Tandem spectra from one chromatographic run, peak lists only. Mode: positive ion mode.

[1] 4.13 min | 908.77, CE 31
strong (>30%): 738.52 795.14 834.81 840.67
medium (5-30%): 538.12 637.09 707.23 739.22 834.08
weak (<5%): 579.15 624.55 689.97 693.52 708.29 723.36 756.21 842.17 898.27

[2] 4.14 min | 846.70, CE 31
strong (>30%): 538.07 628.07 637.13 794.03 802.30 809.45 817.35 818.78 822.25 823.05 827.88 828.66 829.38 830.23 830.92 831.79 833.53 834.64

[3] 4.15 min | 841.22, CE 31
strong (>30%): 537.92 538.70 628.11 636.89 637.57 707.21 828.92
medium (5-30%): 579.22 624.44 629.10 689.41 690.29 693.40 694.04 708.26 723.25 724.01 753.26

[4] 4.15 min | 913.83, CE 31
strong (>30%): 844.55 894.41 895.52 896.42
medium (5-30%): 585.29 729.31 743.43 770.60 799.47 822.63 823.65 831.24 873.05 882.20 884.38 892.39 897.76 901.35

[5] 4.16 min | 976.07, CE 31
strong (>30%): 538.03 637.01 826.90
medium (5-30%): 628.08 770.28 898.71 912.37 925.82 933.97 934.69 943.00 943.62 963.89
weak (<5%): 613.26 693.47 817.98 920.84 926.57

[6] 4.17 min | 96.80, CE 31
strong (>30%): 55.22 69.15 79.21
medium (5-30%): 68.18

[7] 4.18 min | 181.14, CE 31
strong (>30%): 133.14 134.14
medium (5-30%): 135.09 148.99
weak (<5%): 132.17 136.19 138.18 160.93 161.98 163.05 164.06

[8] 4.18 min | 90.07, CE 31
strong (>30%): 72.15
medium (5-30%): 61.52 62.17
weak (<5%): 57.17 58.17 60.13 73.17 90.10

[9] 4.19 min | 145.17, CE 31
strong (>30%): 85.09 127.02
medium (5-30%): 86.13
weak (<5%): 99.16 101.09 103.14

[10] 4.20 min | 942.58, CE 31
strong (>30%): 796.30 806.17 851.78 856.35 873.42 876.30 877.03 881.46 898.10 909.48 914.35 926.15 930.48
medium (5-30%): 745.47 770.89 797.45 902.95 913.49

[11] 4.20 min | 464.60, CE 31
strong (>30%): 453.00
weak (<5%): 221.06 229.70 243.10 251.49 273.46 305.85 314.91 320.46 329.57 335.23 454.10 454.93

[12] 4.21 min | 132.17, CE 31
strong (>30%): 86.12
weak (<5%): 104.15 113.07 114.04

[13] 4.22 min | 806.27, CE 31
strong (>30%): 762.33
medium (5-30%): 577.99 631.50 634.55 707.25 724.58 744.37 745.93 756.27 763.51
weak (<5%): 574.82 578.98 684.22 720.55 721.43 745.23 764.65 794.06

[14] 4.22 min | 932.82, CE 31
strong (>30%): 637.08 738.61 858.79 864.66
medium (5-30%): 538.06 707.23 795.12
weak (<5%): 579.09 670.55 689.37 693.47 708.25 759.50 860.08 866.02 869.48 909.14 921.20

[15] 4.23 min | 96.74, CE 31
strong (>30%): 55.19 69.18 79.06
medium (5-30%): 68.00

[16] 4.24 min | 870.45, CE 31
strong (>30%): 740.25 766.56 767.21 791.60 842.42
medium (5-30%): 523.45 538.05 566.17 582.60 741.37 761.59 762.64 778.57 816.64 818.14 836.98 856.62 858.97

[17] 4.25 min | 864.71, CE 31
strong (>30%): 538.08 636.88 707.19
medium (5-30%): 579.21 627.90 628.50 637.49 660.46 690.25 693.70 708.23 759.32 777.32 807.62 812.28 847.00 852.76 853.40

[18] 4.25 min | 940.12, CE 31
strong (>30%): 872.28
medium (5-30%): 538.05 637.04 738.45 866.07 866.88 871.59
weak (<5%): 663.72 671.57 707.28 739.26 770.52 771.15 794.85 860.19 873.73 874.82 920.92

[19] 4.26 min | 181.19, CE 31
strong (>30%): 133.14 134.15
medium (5-30%): 135.14 148.96
weak (<5%): 132.33 136.19 138.24 160.90 162.04 163.05

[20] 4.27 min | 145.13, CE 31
strong (>30%): 85.11 127.05
medium (5-30%): 86.08
weak (<5%): 99.10 101.07 103.14 126.18

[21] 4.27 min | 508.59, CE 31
strong (>30%): 497.01
weak (<5%): 221.14 229.61 251.59 273.64 285.50 291.09 295.48 300.14 305.78 314.93 320.37 335.10 349.88 379.14 467.50 488.11 490.95

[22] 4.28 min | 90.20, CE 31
strong (>30%): 72.06
medium (5-30%): 61.41 62.13 73.15
weak (<5%): 57.08 60.46 90.13

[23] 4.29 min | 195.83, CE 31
strong (>30%): 163.99
medium (5-30%): 154.15 163.24 177.08 178.08
weak (<5%): 89.07 133.17 134.13 135.23 137.14 138.14 139.19 149.12 151.06 153.09 167.12 168.23 179.07

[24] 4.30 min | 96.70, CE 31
strong (>30%): 55.09 69.19 79.06
medium (5-30%): 68.55

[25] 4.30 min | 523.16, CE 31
strong (>30%): 511.70
medium (5-30%): 305.88 335.18
weak (<5%): 221.14 229.68 243.09 251.84 273.74 291.07 295.52 300.14 320.46 349.85 364.44 379.14 488.07 502.69 505.30

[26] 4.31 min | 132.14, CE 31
strong (>30%): 86.11
weak (<5%): 71.17 103.10 104.09 113.14 114.13

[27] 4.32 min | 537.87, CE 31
strong (>30%): 526.38
medium (5-30%): 349.73
weak (<5%): 221.27 229.60 243.17 251.54 264.98 273.59 291.21 295.65 305.94 314.85 320.44 335.28 364.40 496.75 502.64 517.39

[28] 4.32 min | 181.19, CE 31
strong (>30%): 133.16 134.14 135.12 163.09
medium (5-30%): 95.09 107.11 121.19 123.18 136.15 139.19 145.14 148.97 164.14
weak (<5%): 119.15 132.28 137.15 153.13 161.95

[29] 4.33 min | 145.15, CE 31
strong (>30%): 85.10 127.06
medium (5-30%): 86.17
weak (<5%): 99.07 101.01 103.16 117.10

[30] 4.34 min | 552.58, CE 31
strong (>30%): 541.04
medium (5-30%): 221.08 229.76 251.62 273.53 305.88 320.53 335.24 349.76 517.32 532.10
weak (<5%): 243.08 285.40 291.26 295.62 314.87 364.48 379.14

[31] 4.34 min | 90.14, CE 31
strong (>30%): 72.09
medium (5-30%): 61.43 62.07 73.17
weak (<5%): 58.19 60.44 90.06

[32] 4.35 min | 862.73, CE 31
strong (>30%): 757.16 796.08 807.76 811.98 842.46
medium (5-30%): 489.41 523.45 532.92 691.34 731.37 763.12 803.56 808.51 812.61 838.75 841.80 843.54 850.60

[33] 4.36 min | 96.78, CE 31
strong (>30%): 55.10 68.35 69.09 79.16 97.11
medium (5-30%): 57.14 67.05 78.18

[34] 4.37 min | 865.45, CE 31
strong (>30%): 796.25 811.19 815.64 838.65
medium (5-30%): 523.38 532.93 631.58 691.38 745.38 746.55 756.99 757.73 762.97 763.71 806.86 812.23 834.07 839.41

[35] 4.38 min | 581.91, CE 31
strong (>30%): 570.43
medium (5-30%): 221.17 229.85 243.00 251.55 273.58 291.23 295.57 300.26 305.73 314.84 320.55 335.18 349.78 540.90 546.67 561.51
weak (<5%): 555.72

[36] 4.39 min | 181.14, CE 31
strong (>30%): 133.15 134.15
medium (5-30%): 135.12 148.97
weak (<5%): 132.22 136.17 138.24 152.20 161.10 162.05 163.09 164.10

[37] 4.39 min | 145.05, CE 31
strong (>30%): 85.09 127.08
medium (5-30%): 86.10
weak (<5%): 98.06 99.08 100.94 103.16

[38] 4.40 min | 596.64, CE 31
strong (>30%): 585.10
medium (5-30%): 221.08 229.59 243.12 251.48 265.03 273.54 285.58 291.20 305.95 317.52 320.56 335.13 349.69 364.46 555.52 561.39 576.20

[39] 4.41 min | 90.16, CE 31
strong (>30%): 72.14
medium (5-30%): 61.40 62.10
weak (<5%): 59.75 73.12

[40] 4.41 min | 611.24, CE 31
strong (>30%): 590.91 599.68
medium (5-30%): 221.17 229.54 243.10 251.70 265.13 273.64 291.21 295.48 305.80 320.37 335.14 349.68 364.44 379.26 569.94 576.18

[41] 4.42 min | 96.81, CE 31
strong (>30%): 55.17 69.17 79.14
medium (5-30%): 68.07 70.30
weak (<5%): 67.00

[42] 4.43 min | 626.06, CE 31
strong (>30%): 614.37
medium (5-30%): 221.18 229.60 242.97 251.71 265.02 273.45 291.13 295.44 305.87 317.52 320.51 335.09 349.82 364.48 590.84 599.61 605.48

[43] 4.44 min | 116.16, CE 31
strong (>30%): 70.08
medium (5-30%): 84.12
weak (<5%): 58.14 85.15 88.13 97.14 98.06 116.17

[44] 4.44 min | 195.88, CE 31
strong (>30%): 163.99
medium (5-30%): 137.20 151.12 154.07 163.28 177.04 178.08
weak (<5%): 89.15 133.12 134.22 135.13 138.14 149.13 150.08 153.14 167.08 168.15 179.08

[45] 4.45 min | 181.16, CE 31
strong (>30%): 133.14 134.13
medium (5-30%): 135.11 148.99
weak (<5%): 132.10 136.12 152.16 160.88 162.03 163.02 164.07

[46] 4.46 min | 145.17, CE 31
strong (>30%): 85.11 127.03
medium (5-30%): 86.10
weak (<5%): 99.09 101.05 103.06

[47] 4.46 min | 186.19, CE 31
strong (>30%): 110.18 167.07 168.08 169.02
medium (5-30%): 111.12 123.19 126.19 139.11 140.11 141.15 143.14 149.12 151.08 153.20 154.04 157.00 158.14 170.06

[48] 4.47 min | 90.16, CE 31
strong (>30%): 61.99 72.11
medium (5-30%): 61.35 73.14
weak (<5%): 57.47 60.32 90.24

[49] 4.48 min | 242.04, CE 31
strong (>30%): 225.10
weak (<5%): 209.10

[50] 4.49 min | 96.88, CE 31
strong (>30%): 55.19 69.04
medium (5-30%): 79.16
weak (<5%): 97.13

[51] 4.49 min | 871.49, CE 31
strong (>30%): 826.23 827.13
medium (5-30%): 542.10 722.98 758.54 788.45 789.30 790.35 818.76 820.07 820.80 821.59 827.94 850.12 852.07 853.14 855.58 858.83

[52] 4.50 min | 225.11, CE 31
strong (>30%): 133.14 161.14 207.10
medium (5-30%): 119.08 134.14 165.08 174.08 208.17
weak (<5%): 151.14 162.23 175.22 177.10 179.16 189.08 192.06

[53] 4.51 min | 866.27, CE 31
strong (>30%): 821.96
medium (5-30%): 542.29 707.21 754.23 792.09 797.94 822.99
weak (<5%): 543.20 608.92 708.26 730.92 784.53 815.98 821.20 823.79 824.95 826.91 843.26

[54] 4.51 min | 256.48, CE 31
strong (>30%): 199.08 210.09 211.12 213.00 225.06 227.07 238.07 239.13 256.15
medium (5-30%): 135.12 194.21 197.11 214.16 224.33 228.17 229.13 242.28 243.08

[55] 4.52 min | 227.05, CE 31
strong (>30%): 133.17 134.15 162.18 208.11 209.13
medium (5-30%): 119.13 120.08 161.17 166.09 167.17 174.12 175.15 190.04
weak (<5%): 135.17 163.16 193.17 195.19 210.21

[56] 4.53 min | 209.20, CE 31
strong (>30%): 134.13
medium (5-30%): 133.24 135.12
weak (<5%): 136.20

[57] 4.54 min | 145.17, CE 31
strong (>30%): 85.10 127.06
medium (5-30%): 86.13 103.13
weak (<5%): 98.20 99.10 101.02

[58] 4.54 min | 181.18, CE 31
strong (>30%): 133.16 134.13
medium (5-30%): 135.10 149.02 163.07
weak (<5%): 132.34 136.18 138.14 152.08 161.02 162.02 164.17

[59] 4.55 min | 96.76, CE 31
strong (>30%): 55.18 69.16
medium (5-30%): 68.24 79.15 96.97
weak (<5%): 69.81

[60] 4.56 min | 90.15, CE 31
strong (>30%): 61.98 72.11
medium (5-30%): 61.09 73.18
weak (<5%): 57.18 58.19 59.91 90.23

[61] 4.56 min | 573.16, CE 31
strong (>30%): 221.09 229.76 251.57 285.56 295.59 300.22 305.83 317.68 320.51 329.37 335.10 339.74 344.10 349.72 350.64 361.63 372.75 542.44

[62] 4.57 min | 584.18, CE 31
strong (>30%): 221.10 229.59 251.60 270.99 273.63 285.58 300.19 314.76 317.55 320.53 328.68 335.23 339.72 343.95 349.82 372.64 376.96 387.88

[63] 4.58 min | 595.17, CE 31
strong (>30%): 221.16 251.49 265.11 270.91 273.46 285.57 295.53 300.13 314.81 320.56 335.11 339.51 344.02 349.79 361.72 377.03 398.65 568.65

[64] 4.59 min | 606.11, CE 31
strong (>30%): 221.07 229.49 243.03 265.10 270.89 273.48 295.67 300.22 305.89 314.69 317.53 320.46 335.12 339.58 349.69 372.65 579.54 590.89

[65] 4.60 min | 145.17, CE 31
strong (>30%): 85.10 127.04
medium (5-30%): 86.19 103.03
weak (<5%): 99.15 101.07

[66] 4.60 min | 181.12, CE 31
strong (>30%): 133.15 134.15
medium (5-30%): 135.18 149.04
weak (<5%): 132.08 136.17 138.24 152.17 160.98 162.04 163.07 164.11

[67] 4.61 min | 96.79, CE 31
strong (>30%): 55.16 69.11
medium (5-30%): 63.22 67.25 79.00
weak (<5%): 81.97

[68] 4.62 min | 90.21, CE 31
strong (>30%): 61.94 72.09
medium (5-30%): 61.23
weak (<5%): 57.20 58.25 59.96 73.16 90.07

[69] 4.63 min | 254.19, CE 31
strong (>30%): 237.13
weak (<5%): 219.26 235.15

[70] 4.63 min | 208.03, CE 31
strong (>30%): 153.15 174.94 175.98 179.06 180.12 181.09 189.06 190.10 191.01
medium (5-30%): 133.09 138.18 139.04 151.14 161.15 163.14 165.00 167.18 177.09

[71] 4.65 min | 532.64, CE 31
strong (>30%): 221.18 306.75 317.84 328.72 329.55 339.62 344.14 354.73 361.83 363.46 372.35 380.88 383.61 398.64 405.78 416.36 516.86 522.10

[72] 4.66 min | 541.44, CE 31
strong (>30%): 221.12 295.85 317.72 328.76 329.66 339.46 350.71 354.56 361.64 372.50 380.93 383.66 388.13 389.87 394.77 398.66 405.70 516.87

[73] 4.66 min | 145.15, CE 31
strong (>30%): 85.12 127.07
medium (5-30%): 86.10
weak (<5%): 99.09 101.08 103.17

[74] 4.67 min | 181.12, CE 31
strong (>30%): 133.14 134.14
medium (5-30%): 135.11 149.04 163.05
weak (<5%): 132.10 136.13 138.13 152.11 160.93 162.00 164.09

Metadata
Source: Rattus norvegicus
Mass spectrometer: Thermo Q Exactive Orbitrap
Sample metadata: method: positive mode, reversed phase C18-PFP; material: brain tissue; chromatography: Reversed phase; ACE Excel 2 C18-PFP (100 x 2.1mm, 2um)
Dataset: Cocaine administration and withdrawal
